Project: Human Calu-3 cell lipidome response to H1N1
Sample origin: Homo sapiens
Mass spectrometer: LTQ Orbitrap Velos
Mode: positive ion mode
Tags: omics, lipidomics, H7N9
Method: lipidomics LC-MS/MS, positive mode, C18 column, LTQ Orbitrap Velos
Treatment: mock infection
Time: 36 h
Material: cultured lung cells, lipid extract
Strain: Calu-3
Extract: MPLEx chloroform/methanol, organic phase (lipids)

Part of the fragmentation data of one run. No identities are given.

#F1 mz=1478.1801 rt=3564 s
m/z = 605.606 607.760 704.750 706.604 707.915 718.550 720.781 732.645 734.678 744.648 746.723 747.645 748.730 758.538 760.582 772.727 774.211 1419.256
abundance = 10 9 10 66 9 28 9 41 27 15 52 16 21 21 100 56 17 17

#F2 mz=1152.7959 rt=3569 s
m/z = 264.107 548.480 603.687 734.724 746.795 754.250 761.864 766.679 768.704 772.710 778.972 828.585 1006.671 1063.936 1107.452 1122.037 1134.873 1144.044
abundance = 12 16 12 20 18 33 11 22 36 41 11 25 17 18 15 12 100 17

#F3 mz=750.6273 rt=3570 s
m/z = 183.998 184.988 186.087
abundance = 100 19 4

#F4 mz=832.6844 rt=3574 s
m/z = 184.073 185.076
abundance = 100 7

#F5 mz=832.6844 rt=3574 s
m/z = 184.030 415.383 444.378 446.440 447.436 448.465 550.395 633.763 647.628 648.279 691.710 713.375 745.642 773.606 774.852 789.823 802.742 814.867
abundance = 60 12 21 21 27 17 9 11 18 5 35 6 8 100 8 6 7 7

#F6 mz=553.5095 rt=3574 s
m/z = 135.102 187.100 211.030 240.279 301.281 313.201 375.451 427.190 495.490 496.533 497.247 498.370 499.518 517.512 525.590 535.677 536.318 542.149
abundance = 13 9 14 35 16 15 16 8 46 32 100 20 24 21 20 30 18 37

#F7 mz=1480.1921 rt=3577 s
m/z = 510.657 706.754 720.734 732.687 733.569 734.727 746.730 747.787 748.700 749.471 760.649 774.059 774.708 788.953 917.792 1420.583 1421.372 1442.498
abundance = 7 17 59 46 14 100 39 13 72 7 77 13 33 9 11 19 14 8

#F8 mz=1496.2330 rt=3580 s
m/z = 746.670 747.827 748.691 749.666 750.650 762.713 931.748
abundance = 14 21 100 21 5 17 9

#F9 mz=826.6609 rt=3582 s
m/z = 184.003 185.006 186.094 641.689 685.786 767.718 808.738 818.168
abundance = 100 25 12 10 9 10 9 7

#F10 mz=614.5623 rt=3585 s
m/z = 95.085 99.991 146.809 147.087 163.081 254.148 264.268 265.271 266.284 295.091 319.814 341.796 417.667 419.113 512.570
abundance = 30 13 15 12 13 16 82 100 55 12 13 14 17 16 17

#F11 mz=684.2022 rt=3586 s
m/z = 149.045 167.055 221.084 223.063 225.043 239.095 281.051 285.010 299.061 341.018 355.070 359.028 400.984 418.995 429.088 475.003
abundance = 32 6 41 6 30 18 14 23 17 70 65 100 13 7 39 7

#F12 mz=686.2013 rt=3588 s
m/z = 149.045 221.084 223.079 225.043 239.095 285.009 341.017 342.018 343.015 355.070 356.071 357.067 359.028 360.028 361.026 429.088 430.088 431.086
abundance = 64 56 18 43 25 28 61 36 73 56 32 69 90 39 100 24 18 48

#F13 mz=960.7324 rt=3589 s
m/z = 368.824 378.359 556.382 573.042 695.480 777.728 806.720 818.680 819.708 835.854 836.745 837.686 916.567 928.807 930.649 931.624 943.937 951.943
abundance = 20 29 13 16 11 14 23 100 20 12 15 39 18 13 12 12 22 24

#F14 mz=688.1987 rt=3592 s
m/z = 149.045 151.041 221.084 223.080 225.043 227.039 287.007 341.017 342.017 343.015 344.016 345.015 357.067 359.031 360.029 361.026 362.026 363.023
abundance = 85 35 47 43 53 39 37 26 32 69 31 27 31 36 39 100 46 47

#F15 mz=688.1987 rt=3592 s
m/z = 341.034 342.019 343.013 343.990 345.013 355.113 356.055 357.081 358.047 359.040 429.118 430.127 431.106 432.083 433.075 447.084 671.238
abundance = 4 5 16 7 8 8 5 21 9 11 12 27 100 57 89 5 8

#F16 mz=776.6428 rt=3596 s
m/z = 184.044 185.019 186.055
abundance = 100 29 11

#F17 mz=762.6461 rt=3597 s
m/z = 184.073 185.077 186.077 322.346
abundance = 100 14 5 10

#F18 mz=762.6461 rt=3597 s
m/z = 184.053 322.372 323.310 324.254 476.439 617.662 719.666 762.647
abundance = 7 68 5 4 5 3 3 100

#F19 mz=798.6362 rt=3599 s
m/z = 184.015 738.623 739.584
abundance = 100 26 82

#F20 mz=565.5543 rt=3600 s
m/z = 123.081 127.165 141.136 155.170 165.125 169.207 183.216 197.190 207.179 239.227 254.218 281.286 291.298 297.202 309.321 347.270 443.800 509.381
abundance = 5 6 21 29 6 27 20 22 6 18 6 5 46 44 100 4 6 12

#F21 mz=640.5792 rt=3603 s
m/z = 95.085 264.269 266.284 283.263 284.268 284.293 285.268 311.294 312.297 313.298 339.288 340.296 356.349 378.248 604.604 605.542 615.887 622.612
abundance = 5 17 10 31 14 16 10 14 20 9 5 5 13 5 10 5 4 100

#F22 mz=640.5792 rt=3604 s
m/z = 255.248 264.270 283.299 284.334 311.302 312.273 313.270 580.382 622.614 640.583
abundance = 4 8 16 8 15 8 15 8 100 93

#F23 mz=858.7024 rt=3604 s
m/z = 184.121 412.233 465.505 492.524 494.440 495.510 501.165 532.274 591.716 602.020 663.463 739.625 755.578 758.262 798.618 799.748 840.797 849.238
abundance = 48 28 27 54 36 34 27 36 99 30 30 59 57 33 100 87 23 80

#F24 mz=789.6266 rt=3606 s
m/z = 184.045 185.126 198.163 492.293 526.108
abundance = 100 23 21 7 8

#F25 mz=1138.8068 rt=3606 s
m/z = 268.911 494.468 498.512 505.215 548.353 549.904 580.513 591.681 632.628 633.882 640.679 796.538 896.871 1037.885 1049.704 1092.403 1120.815
abundance = 23 15 11 6 27 5 16 17 11 41 10 11 14 8 22 7 100

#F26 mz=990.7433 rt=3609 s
m/z = 284.148 365.210 425.064 426.020 552.475 565.772 628.703 648.759 676.621 774.848 804.609 810.849 908.756 930.896 931.577 947.789 972.868 974.303
abundance = 16 47 19 43 15 17 30 16 18 16 16 26 15 14 27 19 100 23

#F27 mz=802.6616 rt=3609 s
m/z = 183.981 184.993 186.049 545.712 759.628 784.703
abundance = 100 14 10 4 12 5

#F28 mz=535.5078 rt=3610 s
m/z = 109.120 135.147 137.144 149.105 151.163 165.202 193.250 229.242 265.295 269.334 289.295 297.297 307.341 308.170 343.176 359.658 425.353
abundance = 17 23 5 5 20 19 11 7 11 15 50 6 100 27 27 11 12

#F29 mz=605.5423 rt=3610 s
m/z = 135.058 137.141 151.088 247.257 248.230 249.298 265.269 266.260 267.229 321.344 323.372 339.359 340.284 341.389 530.745 531.561 549.590 587.675
abundance = 10 11 11 28 17 13 100 80 43 36 11 14 17 16 20 33 29 16

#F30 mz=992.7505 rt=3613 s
m/z = 388.008 389.096 390.035 649.602 650.716 667.788 668.703 731.710 810.896 812.954 817.485 829.854 933.670 934.708 974.679 975.522
abundance = 8 6 5 7 16 5 8 4 4 6 8 4 15 27 100 11

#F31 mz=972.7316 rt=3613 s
m/z = 264.202 618.651 630.665 632.690 648.684 792.717 810.704
abundance = 4 7 100 9 88 5 40

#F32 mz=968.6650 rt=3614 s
m/z = 262.284 615.935 626.583 628.709 632.722 644.711 648.750 691.735 750.658 785.709 806.697 807.695 909.398 950.124 950.928
abundance = 22 10 100 14 6 7 19 8 7 14 10 5 13 16 7

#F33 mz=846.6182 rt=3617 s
m/z = 146.982 184.073 641.585 661.610 663.569 787.561
abundance = 44 100 12 10 23 34

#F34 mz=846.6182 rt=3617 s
m/z = 787.717 788.798 807.626
abundance = 100 5 6

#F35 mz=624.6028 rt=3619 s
m/z = 290.257 297.212 324.319 339.218 340.175 371.270 373.395 401.297 508.726 550.581 606.717 624.608
abundance = 4 10 2 2 4 1 2 1 2 5 11 100

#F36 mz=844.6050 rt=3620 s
m/z = 264.111 343.175 368.114 491.459 503.962 505.477 520.461 563.001 593.465 623.425 641.498 660.121 690.211 719.553 721.639 747.384 785.669 826.752
abundance = 9 9 8 10 22 13 11 14 13 19 9 47 25 12 16 20 100 24

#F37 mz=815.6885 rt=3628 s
m/z = 184.026 185.023 186.152 756.567 797.741
abundance = 100 26 7 5 27

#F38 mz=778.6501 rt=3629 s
m/z = 184.045 185.024 186.057 414.369 637.636 654.673 655.633 735.581
abundance = 14 7 5 5 7 11 7 100

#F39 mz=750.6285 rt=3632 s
m/z = 184.021 185.003 186.034 627.574 653.595
abundance = 100 31 11 7 11

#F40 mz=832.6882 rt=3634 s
m/z = 98.106 104.894 129.091 135.150 138.117 181.229 184.073 249.295 387.292 468.717 755.576
abundance = 4 5 4 4 5 6 100 5 10 6 5

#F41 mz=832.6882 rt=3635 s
m/z = 184.034 361.397 387.341 429.230 446.374 472.377 504.352 647.720 691.197 773.762 774.803 800.740 814.654 823.468
abundance = 28 13 22 4 55 100 6 12 7 8 8 7 32 7

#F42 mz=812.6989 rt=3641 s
m/z = 184.024 517.463 627.637 650.726 714.639 725.542 753.609 754.672 803.435
abundance = 22 4 6 5 4 6 100 5 10

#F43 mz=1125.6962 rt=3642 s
m/z = 756.694 843.561 851.880 899.595 955.513 1011.693 1012.944 1067.678 1068.294 1107.322
abundance = 6 7 12 32 70 100 6 22 6 10

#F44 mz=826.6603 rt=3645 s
m/z = 184.070 185.000 186.111 459.168 492.670 545.444 664.477 685.744 767.693 783.625 808.907 817.421 818.230
abundance = 100 9 7 4 4 4 4 5 37 7 5 47 4

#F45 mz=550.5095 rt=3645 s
m/z = 93.032 97.979 98.893 100.911 107.049 108.052 146.182 149.060 150.063 184.074 261.096 281.043 336.407 339.742 341.183 391.660 405.419 413.132
abundance = 14 15 20 16 84 24 19 41 27 100 16 17 20 20 21 16 21 16

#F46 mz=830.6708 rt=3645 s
m/z = 184.080 264.198 480.353 547.723 566.575 576.434 645.851 647.692 649.426 661.451 668.556 689.984 707.579 748.669 771.540 787.598 812.133 813.723
abundance = 40 23 12 26 16 27 29 20 32 41 17 31 13 19 27 32 23 100

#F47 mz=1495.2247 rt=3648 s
m/z = 720.622 721.635 746.617 747.736 748.669 749.655 762.682 774.790 775.680 776.639 931.746
abundance = 12 11 10 16 100 15 16 10 15 5 8

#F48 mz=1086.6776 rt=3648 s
m/z = 281.081 450.409 496.375 498.350 591.568 670.719 675.526 689.698 775.592 838.053 903.678 999.607 1026.654 1041.413 1042.185 1057.063 1068.519 1069.615
abundance = 28 55 31 44 43 35 20 34 22 36 25 57 44 34 19 29 75 100

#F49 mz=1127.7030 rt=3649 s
m/z = 489.184 537.089 774.895 833.372 837.798 845.481 900.631 901.527 902.688 956.664 957.591 1011.651 1012.662 1013.725 1055.894 1067.738 1069.106 1069.879
abundance = 18 13 16 12 15 14 30 14 21 15 70 42 18 100 18 48 22 63

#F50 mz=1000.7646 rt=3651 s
m/z = 245.205 390.126 555.369 607.737 623.113 637.476 656.632 657.729 658.974 676.490 705.882 810.469 813.799 838.703 959.140 963.889 981.838 983.057
abundance = 26 23 35 25 33 30 26 70 43 100 26 32 50 100 33 34 41 88

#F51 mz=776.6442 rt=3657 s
m/z = 183.984 184.999 186.025
abundance = 100 31 11

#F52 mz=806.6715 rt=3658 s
m/z = 184.075 264.320 278.243 420.426 446.377 464.442 492.425 493.327 626.679 628.703 644.597 645.381 665.743 747.542 748.791 763.678 776.885 788.623
abundance = 6 19 24 28 7 10 26 6 100 12 26 8 6 28 8 39 19 18

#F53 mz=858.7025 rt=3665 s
m/z = 184.041 390.002 465.498 492.486 494.354 506.182 520.213 577.609 656.621 756.769 796.970 799.533 800.797 817.764 828.756 830.822 840.557 841.200
abundance = 100 21 45 32 15 18 53 46 37 24 76 97 20 24 60 24 15 82

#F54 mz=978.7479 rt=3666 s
m/z = 374.226 402.403 632.387 634.746 635.876 636.765 637.768 697.551 725.570 796.717 855.687 919.873 959.298 960.768 962.646
abundance = 8 6 5 12 11 7 7 8 5 21 9 6 9 100 5

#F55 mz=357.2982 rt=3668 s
m/z = 98.093 109.100 115.039 162.857 167.028 273.330 287.005
abundance = 4 5 100 4 5 4 17

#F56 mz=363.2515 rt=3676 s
m/z = 79.044 81.103 131.012 133.109 147.075 157.170 175.138 177.106 191.163 233.286 247.307 261.309 266.308 271.288 273.203 305.276 345.367 346.260
abundance = 11 10 7 12 14 9 11 11 16 11 20 18 100 13 14 18 10 9

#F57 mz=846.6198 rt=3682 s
m/z = 95.086 120.966 146.982 152.107 164.008 184.073 185.077 186.077 252.195 387.289 397.368 641.586 661.614 663.567 683.594 705.578 787.561 803.559
abundance = 4 14 50 8 26 100 14 10 4 5 6 12 6 34 12 53 46 5

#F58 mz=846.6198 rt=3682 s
m/z = 492.508 530.849 705.833 723.625 748.633 787.636 803.566 828.666
abundance = 5 5 12 5 7 100 14 4

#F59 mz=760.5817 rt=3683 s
m/z = 183.976 496.534 619.756
abundance = 100 6 4

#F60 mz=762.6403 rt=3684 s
m/z = 184.082 322.368 478.562 479.219 524.466 551.451 566.561 576.653 591.194 616.732 617.661 638.038 639.633 640.363 664.759
abundance = 100 8 4 4 4 11 5 7 4 4 5 4 8 5 4
